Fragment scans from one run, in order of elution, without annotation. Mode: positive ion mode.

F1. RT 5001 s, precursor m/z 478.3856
Product m/z	164.1822	240.1307	348.2560	364.3232	379.2957	406.4364	407.3340	417.7585	419.4769	420.2481	422.4164	460.3288	461.3526	470.1509
rel. int.	10.7	12.2	13.4	10.8	15.7	11.0	15.2	13.0	29.5	34.4	15.6	100.0	91.1	14.8

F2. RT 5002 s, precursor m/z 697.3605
Product m/z	305.3794	311.3524	312.3219	323.2693	340.1057	573.5899	580.7593	595.4703	599.4210	612.4881	641.0239	677.9225	678.7529	680.3100
rel. int.	20.3	9.1	3.4	100.0	35.7	2.6	13.1	3.4	3.5	2.4	5.0	2.2	15.8	96.8

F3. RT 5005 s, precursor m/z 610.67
Product m/z	221.1684	281.0731	355.0175	356.0965	591.7231	592.6891	593.6504
rel. int.	6.4	10.3	83.7	32.9	93.8	100.0	24.7

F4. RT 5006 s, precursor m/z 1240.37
Product m/z	638.5317	646.9663	959.4020	969.1821	1066.4518	1152.8302	1177.2734	1203.6080	1205.1613	1212.1097	1214.1085	1222.3833	1223.5377	1240.3542
rel. int.	10.0	6.3	9.4	8.2	6.0	7.5	10.2	6.6	4.6	6.0	9.6	17.3	15.2	100.0

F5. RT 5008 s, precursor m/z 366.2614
Product m/z	207.2574	245.1806	248.1357	293.1609	306.1080	306.8582	309.1706	321.3305	322.2453	331.2491	340.1836	348.3023	349.3858	350.3407
rel. int.	18.6	13.1	11.5	14.4	19.4	23.7	56.4	19.7	31.5	23.0	30.9	28.2	100.0	22.9

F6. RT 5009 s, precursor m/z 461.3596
Product m/z	83.0334	85.1166	99.0875	113.1492	141.1018	149.0308	155.1247	167.1116	286.9879	289.0900	303.1084	307.1909	321.1982	377.4595
rel. int.	7.2	36.3	48.3	7.8	77.1	10.5	57.6	2.0	2.0	100.0	76.6	42.8	30.4	1.9

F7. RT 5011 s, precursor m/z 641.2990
Product m/z	267.2734	277.2356	339.9972	352.3563	442.5113	496.4950	524.5499	580.7190	581.3592	606.3901	621.4583	622.6672	623.5371	624.2578
rel. int.	68.8	1.2	28.8	1.5	1.5	1.4	5.6	1.6	1.8	1.3	1.6	7.3	22.6	100.0

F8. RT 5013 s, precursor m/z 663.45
Product m/z	551.3628	607.4218	608.1672	646.8100
rel. int.	15.2	100.0	1.6	12.5

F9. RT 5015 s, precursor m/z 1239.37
Product m/z	574.5220	683.7219	820.0558	844.7786	873.0374	1029.9728	1097.9780	1147.7938	1151.6747	1154.9271	1158.3344	1179.2314	1203.4891	1222.0452
rel. int.	47.7	18.1	24.9	34.0	22.4	48.9	27.7	30.8	25.5	86.8	25.3	49.0	100.0	78.3

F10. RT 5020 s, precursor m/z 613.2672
Product m/z	281.1422	340.0316	354.7538	357.3089	358.2829	403.3408	483.2790	493.5856	553.5269	557.3643	586.4622	593.8788	594.9733	596.2310
rel. int.	1.8	28.0	2.2	4.3	3.2	1.8	3.5	2.7	2.4	4.4	1.8	2.3	11.5	100.0

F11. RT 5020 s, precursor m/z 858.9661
Product m/z	858.3936	858.4695	858.5440	858.6223	858.6964	858.9680	859.2305	859.3058	859.3829	859.4584
rel. int.	0.6	0.6	0.6	0.7	0.6	100.0	0.6	0.7	0.7	0.6

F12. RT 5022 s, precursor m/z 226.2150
Product m/z	139.0838	142.1574	150.1867	155.1343	164.0880	167.1442	168.2081	170.1119	181.0025	185.0448	186.0003	190.0582	208.1778	209.1100
rel. int.	3.3	2.1	10.3	4.0	17.2	9.7	10.8	3.2	8.2	5.4	4.1	3.5	100.0	26.1

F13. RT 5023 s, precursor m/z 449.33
Product m/z	100.1365	141.1196	143.1498	149.0866	150.0293	289.1348	290.1894	291.1283	307.3003	308.2007	309.2140	391.3503	431.3989	432.4076
rel. int.	12.6	84.5	14.7	6.7	4.8	29.3	100.0	76.5	9.3	19.3	51.1	5.4	15.6	6.6

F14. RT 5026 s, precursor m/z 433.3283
Product m/z	85.1181	99.0867	127.0574	141.1754	149.0671	275.1255	289.0973	293.2496	307.1910	320.9910	323.0986	375.1937	415.4718	416.2530
rel. int.	38.6	21.8	78.0	78.1	19.3	93.5	100.0	26.2	21.5	6.6	9.3	2.3	7.4	5.3

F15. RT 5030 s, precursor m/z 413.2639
Product m/z	170.9996	189.0721	297.0497	301.1796	302.2810	353.4277	355.2420	356.4081	357.4398	395.3562	396.3679
rel. int.	4.0	5.3	3.3	100.0	20.7	9.6	3.3	15.4	5.3	14.2	6.4

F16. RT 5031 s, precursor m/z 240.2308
Product m/z	123.0518	128.1119	138.1572	152.1846	164.2061	178.1539	178.9757	180.1878	181.1567	182.0067	194.2180	198.2067	222.2044	223.2375
rel. int.	16.0	11.8	8.6	16.3	16.6	17.6	15.0	92.4	63.1	100.0	69.4	18.1	53.3	52.4

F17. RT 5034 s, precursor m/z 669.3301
Product m/z	151.1409	179.1977	295.3248	311.2897	340.0313	388.4569	436.1279	513.4622	550.9050	552.6772	609.4471	650.2249	651.5801	652.4315
rel. int.	1.9	2.7	79.7	3.1	31.9	1.3	3.3	1.4	1.7	19.8	4.0	3.3	31.7	100.0

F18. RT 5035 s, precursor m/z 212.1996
Product m/z	110.0508	135.0738	138.1788	152.1666	153.1947	166.1611	167.2166	179.2004	194.1922	195.2196
rel. int.	9.6	3.6	14.2	65.4	95.6	59.6	31.4	57.6	100.0	59.3

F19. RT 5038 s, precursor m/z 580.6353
Product m/z	525.1826	562.7053	563.7255	564.6723
rel. int.	16.4	100.0	93.9	38.7

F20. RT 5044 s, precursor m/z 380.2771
Product m/z	151.0457	268.1550	304.2090	320.2971	321.0945	322.1989	324.1899	336.1442	336.9865	342.2803	344.1367	345.2807	362.2818	363.3140
rel. int.	20.7	24.5	35.9	25.4	46.8	77.0	34.2	38.0	44.3	24.3	31.4	21.1	100.0	77.4

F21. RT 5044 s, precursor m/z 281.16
Product m/z	130.8237	149.0222	150.0261	151.0272
rel. int.	14.5	74.6	100.0	89.7

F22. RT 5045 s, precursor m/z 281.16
Product m/z	149.0400	150.0533	151.0133	168.1393	169.1720	205.0714	206.0634	207.0687	223.0501	224.1963	254.0854	263.2317	264.2430	265.2654
rel. int.	12.0	11.7	14.0	2.5	1.4	26.8	50.2	100.0	1.1	1.4	1.2	18.2	4.2	1.3

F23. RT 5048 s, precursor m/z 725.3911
Product m/z	333.3360	339.9265	350.3044	351.3019	365.2625	506.9424	580.7728	608.7388	627.6433	666.5857	706.8851	707.8417	708.5048	716.9259
rel. int.	31.3	21.9	8.7	86.7	11.5	7.4	8.8	100.0	29.2	26.7	25.1	44.0	56.1	17.7

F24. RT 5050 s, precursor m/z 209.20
Product m/z	149.0899	153.2013	167.0341	182.1994	189.9853	191.0537
rel. int.	100.0	1.6	51.4	8.3	1.8	75.1

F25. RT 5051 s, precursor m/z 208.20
Product m/z	100.1111
rel. int.	100.0

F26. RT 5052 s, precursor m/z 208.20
Product m/z	101.0079	149.0357	153.1683	163.0115	164.0685	166.1341	166.9949	182.1226	191.1583	193.1039
rel. int.	7.0	81.7	3.5	10.8	3.7	15.8	41.7	100.0	19.8	20.1

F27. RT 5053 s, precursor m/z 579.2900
Product m/z	124.0920	267.3229	301.1083	301.9601	324.3933	352.4287	519.3154	520.3643	521.3871	560.8036	561.6047	562.6251	563.2990	571.3773
rel. int.	1.1	1.2	100.0	1.0	3.9	2.7	2.4	1.5	3.2	1.3	2.4	37.6	1.5	3.8

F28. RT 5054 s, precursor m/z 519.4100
Product m/z	253.2100	283.3214	295.1281	316.3607	343.3016	435.0445	445.4217	449.4972	459.1854	461.3092	476.9751	501.6042	502.7938	503.4073
rel. int.	15.1	17.5	17.7	15.7	19.3	20.0	24.9	15.5	49.1	24.7	25.1	100.0	42.4	15.9

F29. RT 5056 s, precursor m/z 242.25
Product m/z	86.0335	142.0706	143.0850	156.1375	160.0867	181.1147	182.0906	183.1150	184.1989	196.1593	200.1071	206.1040	224.1220	242.2504
rel. int.	8.8	3.0	27.2	8.8	4.3	4.2	48.2	25.1	100.0	27.8	6.2	3.8	19.6	58.3

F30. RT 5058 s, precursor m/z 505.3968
Product m/z	253.1845	283.2434	379.3149	387.4285	417.0705	420.3227	429.4212	445.3077	461.7432	476.4939	478.5011	487.4973	488.6711	496.8524
rel. int.	12.8	19.3	17.7	14.8	16.8	14.9	21.4	30.0	23.6	14.6	21.2	100.0	39.9	26.4

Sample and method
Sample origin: Homo sapiens
Instrument: LTQ Orbitrap Velos
Study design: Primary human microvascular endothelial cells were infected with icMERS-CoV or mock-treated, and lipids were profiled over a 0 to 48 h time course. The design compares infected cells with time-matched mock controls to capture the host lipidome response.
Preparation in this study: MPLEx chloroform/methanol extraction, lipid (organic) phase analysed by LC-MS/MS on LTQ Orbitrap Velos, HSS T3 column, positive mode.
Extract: MPLEx chloroform phase (lipids)
Time: 48 h
Method: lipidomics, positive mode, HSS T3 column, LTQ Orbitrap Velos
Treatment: icMERS-CoV infection
Material: primary human microvascular endothelial cells
Title: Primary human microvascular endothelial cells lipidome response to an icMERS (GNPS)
